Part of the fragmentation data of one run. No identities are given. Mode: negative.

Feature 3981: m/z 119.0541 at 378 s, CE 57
56.0202 [350] | 76.9702 [347]
82.1096 [442] | 91.0591 [744]
119.0540 [1000]

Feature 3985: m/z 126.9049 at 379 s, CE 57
51.5787 [15] | 52.4093 [16]
126.9049 [1000]

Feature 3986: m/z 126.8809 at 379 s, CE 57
81.0044 [123] | 126.8817 [1000]

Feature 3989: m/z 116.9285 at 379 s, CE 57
73.0293 [89] | 99.9258 [737]
116.9284 [1000]

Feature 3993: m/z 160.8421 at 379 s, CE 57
160.8100 [16] | 160.8421 [1000]
160.8828 [15]

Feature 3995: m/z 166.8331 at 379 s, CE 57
50.7512 [50] | 51.2186 [51]
66.0927 [49] | 73.0163 [52]
73.5422 [56] | 86.7742 [63]
105.2771 [59] | 114.3781 [55]
134.2738 [65] | 166.8331 [1000]

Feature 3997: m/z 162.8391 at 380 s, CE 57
92.9962 [5] | 118.9926 [6]
162.8391 [1000]

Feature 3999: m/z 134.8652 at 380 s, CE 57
65.6622 [21] | 77.5689 [17]
91.3494 [21] | 93.5753 [24]
134.8653 [1000]

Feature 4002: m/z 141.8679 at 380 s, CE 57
57.1008 [134] | 104.9010 [132]
137.9123 [147] | 141.8677 [1000]

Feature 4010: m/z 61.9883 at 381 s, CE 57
61.9883 [1000]

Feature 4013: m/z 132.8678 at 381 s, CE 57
51.0341 [22] | 53.9141 [17]
61.0957 [20] | 117.4645 [23]
132.8678 [1000]

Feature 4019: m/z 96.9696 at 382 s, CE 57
51.0666 [24] | 66.0541 [22]
78.9591 [1000] | 96.9693 [128]

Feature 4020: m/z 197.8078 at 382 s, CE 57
61.9883 [186] | 141.9124 [89]
153.9002 [72] | 154.1931 [44]
160.8418 [393] | 162.8392 [1000]
197.8076 [737]

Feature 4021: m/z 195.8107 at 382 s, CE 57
53.6248 [65] | 57.7749 [71]
77.4616 [73] | 85.3633 [60]
118.5899 [75] | 129.8191 [77]
132.2507 [69] | 140.1689 [70]
141.5483 [80] | 146.6982 [70]
160.8422 [1000] | 195.8113 [644]

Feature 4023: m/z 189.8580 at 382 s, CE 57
61.9883 [347] | 143.8651 [1000]
161.8757 [525] | 189.8580 [159]

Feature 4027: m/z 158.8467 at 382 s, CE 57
68.7558 [34] | 73.0807 [32]
77.9363 [34] | 100.6356 [27]
158.8466 [1000]

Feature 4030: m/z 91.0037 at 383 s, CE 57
61.0710 [851] | 70.5396 [1000]

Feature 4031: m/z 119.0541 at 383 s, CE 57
56.9005 [678] | 62.0762 [590]
63.8996 [543] | 76.9703 [818]
82.9912 [566] | 91.9290 [611]
119.0540 [1000]

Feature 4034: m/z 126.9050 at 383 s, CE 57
79.0586 [14] | 126.9049 [1000]

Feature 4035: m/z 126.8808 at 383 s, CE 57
50.1143 [234] | 54.5146 [217]
63.7038 [235] | 65.1278 [220]
70.8599 [199] | 118.4363 [249]
126.8810 [1000]

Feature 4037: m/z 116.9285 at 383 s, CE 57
54.9169 [30] | 73.0294 [69]
83.9895 [23] | 99.9257 [605]
116.9284 [1000]

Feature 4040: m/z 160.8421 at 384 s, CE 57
160.8103 [14] | 160.8421 [1000]
160.8820 [14]

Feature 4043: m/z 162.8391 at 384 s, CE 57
162.8005 [13] | 162.8391 [1000]
162.8635 [7] | 162.8714 [9]
162.8847 [7]

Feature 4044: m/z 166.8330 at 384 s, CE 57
59.1977 [45] | 61.7130 [55]
74.5482 [43] | 87.7964 [51]
98.1682 [46] | 118.6678 [50]
139.6974 [45] | 147.8001 [52]
166.8333 [1000]

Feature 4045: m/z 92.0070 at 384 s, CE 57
74.0223 [864] | 88.6214 [1000]

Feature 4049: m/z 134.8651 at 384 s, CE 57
54.3125 [17] | 55.4779 [16]
69.1161 [18] | 134.8653 [1000]

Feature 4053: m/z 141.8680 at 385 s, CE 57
51.8855 [124] | 58.4478 [168]
68.3269 [143] | 73.3481 [139]
79.4268 [135] | 88.7616 [129]
106.3594 [164] | 136.7557 [139]
141.8680 [1000]

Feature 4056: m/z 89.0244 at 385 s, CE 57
89.0244 [1000]

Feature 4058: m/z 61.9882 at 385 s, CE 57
61.9883 [1000]

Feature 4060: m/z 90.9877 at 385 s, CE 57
52.0119 [922] | 55.9747 [1000]
56.9313 [924] | 61.0127 [806]
70.0296 [854] | 71.9197 [978]
77.9791 [834] | 85.0152 [989]
87.0321 [917] | 87.9583 [933]
88.9432 [925]

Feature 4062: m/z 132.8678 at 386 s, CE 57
50.9518 [24] | 57.0048 [23]
76.0226 [21] | 82.0347 [21]
132.8678 [1000]

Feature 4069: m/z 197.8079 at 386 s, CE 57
61.9883 [233] | 103.9200 [60]
104.9057 [56] | 110.9815 [52]
138.8503 [43] | 141.9124 [77]
147.0764 [46] | 153.9000 [141]
160.8422 [311] | 162.8392 [1000]
197.8080 [756]

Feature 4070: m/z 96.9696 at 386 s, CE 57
52.8589 [22] | 57.2851 [22]
78.9591 [1000] | 96.9697 [127]

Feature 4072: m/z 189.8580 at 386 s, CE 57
61.9883 [311] | 143.8651 [1000]
161.8757 [538] | 189.8579 [170]

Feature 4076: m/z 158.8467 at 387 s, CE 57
67.7258 [30] | 71.4283 [27]
73.3249 [25] | 149.5733 [32]
158.8466 [1000]

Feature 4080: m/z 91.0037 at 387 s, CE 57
59.0746 [1000] | 61.8560 [881]
75.5981 [869] | 77.4035 [864]

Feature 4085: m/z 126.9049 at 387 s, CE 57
54.0547 [15] | 126.9049 [1000]

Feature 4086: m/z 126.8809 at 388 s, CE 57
50.3589 [110] | 55.3580 [114]
57.4176 [125] | 59.5726 [117]
126.8816 [1000]

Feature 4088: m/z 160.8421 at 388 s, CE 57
160.8096 [18] | 160.8421 [1000]
160.8835 [16]

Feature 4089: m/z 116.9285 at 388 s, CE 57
73.0295 [57] | 84.0043 [29]
99.9258 [664] | 101.9247 [27]
116.9285 [1000]

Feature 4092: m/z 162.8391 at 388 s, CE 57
118.9928 [6] | 162.8392 [1000]

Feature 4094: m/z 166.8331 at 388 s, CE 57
65.3579 [48] | 68.9957 [53]
136.9812 [47] | 166.8331 [1000]

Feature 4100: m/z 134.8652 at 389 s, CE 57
67.4036 [17] | 88.2443 [21]
91.5350 [18] | 100.2361 [18]
134.8653 [1000]

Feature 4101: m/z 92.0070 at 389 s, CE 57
50.7131 [829] | 52.8792 [781]
63.9576 [1000]

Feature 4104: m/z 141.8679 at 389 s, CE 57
76.9893 [167] | 78.9353 [169]
125.1188 [152] | 141.8681 [1000]

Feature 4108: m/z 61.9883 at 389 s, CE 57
61.9883 [1000]

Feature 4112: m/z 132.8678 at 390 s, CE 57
52.8094 [20] | 83.4341 [21]
107.3539 [20] | 116.0046 [20]
132.8679 [1000]

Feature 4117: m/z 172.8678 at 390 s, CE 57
104.9962 [26] | 127.8707 [31]
128.8781 [1000] | 152.9974 [27]
154.9476 [118]

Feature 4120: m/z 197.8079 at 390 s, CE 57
61.9883 [212] | 123.9015 [79]
141.9124 [120] | 153.8998 [140]
160.8424 [359] | 162.8392 [1000]
197.8080 [751]

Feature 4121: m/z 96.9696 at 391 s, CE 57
74.9298 [20] | 75.9691 [20]
76.0718 [23] | 78.9591 [1000]
96.9696 [80]

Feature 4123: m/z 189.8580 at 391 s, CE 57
61.9882 [365] | 143.8651 [1000]
161.8757 [576] | 189.8582 [168]

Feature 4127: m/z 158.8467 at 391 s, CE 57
54.3153 [26] | 63.3662 [21]
76.4664 [24] | 76.6342 [30]
77.8072 [24] | 94.5399 [25]
111.6411 [24] | 131.8925 [23]
141.2998 [23] | 158.8467 [1000]

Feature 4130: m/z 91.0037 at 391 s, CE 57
56.6574 [1000] | 59.8373 [715]
68.7488 [732] | 83.9834 [805]
84.0424 [754]

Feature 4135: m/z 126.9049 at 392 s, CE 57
62.0319 [13] | 64.9143 [15]
113.0567 [15] | 126.9050 [1000]

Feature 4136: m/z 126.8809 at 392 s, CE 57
54.9808 [106] | 74.0989 [114]
126.8816 [1000]

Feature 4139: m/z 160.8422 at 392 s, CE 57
160.8081 [17] | 160.8421 [1000]
160.8853 [8]

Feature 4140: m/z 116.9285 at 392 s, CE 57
64.2471 [29] | 73.0295 [102]
82.8149 [34] | 83.4958 [30]
95.7166 [25] | 99.9258 [624]
116.9285 [1000]

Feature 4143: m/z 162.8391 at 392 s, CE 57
118.9927 [5] | 162.8392 [1000]

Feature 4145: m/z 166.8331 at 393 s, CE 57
50.2406 [41] | 104.8328 [40]
104.9008 [44] | 125.9892 [43]
156.3579 [43] | 166.8331 [1000]

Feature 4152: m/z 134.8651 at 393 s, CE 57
55.0707 [17] | 73.3649 [19]
93.5781 [25] | 134.8653 [1000]

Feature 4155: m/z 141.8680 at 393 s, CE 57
52.9420 [143] | 75.4883 [177]
86.8187 [190] | 141.8678 [1000]

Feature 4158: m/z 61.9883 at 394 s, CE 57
61.9883 [1000]

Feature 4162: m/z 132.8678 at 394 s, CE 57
58.2380 [20] | 132.8678 [1000]

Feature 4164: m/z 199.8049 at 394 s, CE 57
61.9884 [45] | 162.8392 [858]
164.8361 [846] | 182.1366 [37]
199.8051 [1000]

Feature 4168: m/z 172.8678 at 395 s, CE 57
75.9253 [29] | 128.8780 [1000]
154.9474 [124] | 159.8600 [32]

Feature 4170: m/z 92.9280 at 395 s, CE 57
52.0815 [282] | 92.9279 [1000]

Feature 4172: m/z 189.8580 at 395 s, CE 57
61.9883 [334] | 143.8651 [1000]
143.8935 [21] | 161.8757 [527]
189.8577 [141]

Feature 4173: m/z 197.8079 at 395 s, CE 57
160.8421 [390] | 162.8391 [1000]
197.8080 [821]

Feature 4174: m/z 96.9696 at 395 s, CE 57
54.9472 [22] | 78.9591 [1000]
79.9578 [38] | 96.9695 [105]

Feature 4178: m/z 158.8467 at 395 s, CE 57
62.3020 [18] | 70.3985 [17]
74.8495 [19] | 77.3558 [16]
105.2087 [17] | 128.5358 [21]
158.8467 [1000]

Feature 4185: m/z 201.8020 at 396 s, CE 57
96.9565 [21] | 164.8360 [1000]
166.8333 [273] | 184.8767 [37]
201.8021 [631]

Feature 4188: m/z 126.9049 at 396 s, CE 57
58.3513 [19] | 64.8122 [17]
87.3660 [18] | 97.9968 [18]
126.9049 [1000]

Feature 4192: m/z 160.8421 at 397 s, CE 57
160.8002 [16] | 160.8421 [1000]
160.8747 [19]

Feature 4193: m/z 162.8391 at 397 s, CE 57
162.7953 [9] | 162.8139 [9]
162.8391 [1000] | 162.8731 [16]

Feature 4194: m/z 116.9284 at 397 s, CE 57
50.4067 [33] | 65.4882 [32]
66.3757 [40] | 68.5385 [36]
73.0292 [107] | 99.9257 [691]
116.9285 [1000]

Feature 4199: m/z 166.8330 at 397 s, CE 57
53.2836 [23] | 53.8430 [26]
90.2841 [22] | 132.8682 [49]
135.8096 [29] | 164.5562 [26]
166.8334 [1000]

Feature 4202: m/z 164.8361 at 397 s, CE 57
164.8040 [11] | 164.8102 [8]
164.8361 [1000] | 164.8764 [16]

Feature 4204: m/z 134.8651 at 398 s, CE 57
57.6975 [19] | 93.2939 [19]
94.8805 [17] | 134.8653 [1000]

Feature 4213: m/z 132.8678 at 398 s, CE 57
67.9357 [23] | 78.9590 [29]
79.0256 [24] | 106.9514 [26]
110.1511 [24] | 132.8678 [1000]

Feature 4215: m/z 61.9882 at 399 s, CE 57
61.9883 [1000]

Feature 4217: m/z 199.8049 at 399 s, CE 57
162.8391 [787] | 164.8361 [706]
199.8050 [1000]

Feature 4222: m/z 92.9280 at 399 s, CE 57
78.8162 [55] | 87.7086 [58]
92.9280 [1000]

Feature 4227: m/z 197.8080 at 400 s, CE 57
160.8421 [359] | 162.8391 [1000]
197.8080 [796]

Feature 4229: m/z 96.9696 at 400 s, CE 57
78.9590 [1000] | 96.9696 [89]

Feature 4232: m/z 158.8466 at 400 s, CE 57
57.1461 [14] | 62.5850 [13]
64.3978 [15] | 75.7919 [16]
94.4953 [19] | 134.7484 [14]
158.8466 [1000]

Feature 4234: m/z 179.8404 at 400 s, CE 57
56.3079 [36] | 58.6440 [33]
68.6135 [35] | 72.6302 [34]
83.5849 [37] | 84.9394 [40]
106.1629 [33] | 108.7494 [36]
127.1938 [39] | 144.8715 [1000]
151.4067 [33] | 179.8406 [950]

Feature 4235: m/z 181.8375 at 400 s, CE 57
61.9884 [72] | 104.9081 [41]
144.8716 [525] | 146.8685 [828]
168.8213 [39] | 181.8374 [1000]

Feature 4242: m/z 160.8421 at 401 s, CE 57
160.8082 [15] | 160.8421 [1000]
160.8856 [8]

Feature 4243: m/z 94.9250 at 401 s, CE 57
94.1505 [61] | 94.9250 [1000]
94.9948 [144]

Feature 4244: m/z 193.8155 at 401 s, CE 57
158.8466 [1000] | 193.8154 [532]

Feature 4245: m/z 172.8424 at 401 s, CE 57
104.9116 [23] | 106.1441 [21]
128.8775 [38] | 172.8428 [1000]

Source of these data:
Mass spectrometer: Thermo Q Exactive HF hybrid Orbitrap
Run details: run type: blank
Project: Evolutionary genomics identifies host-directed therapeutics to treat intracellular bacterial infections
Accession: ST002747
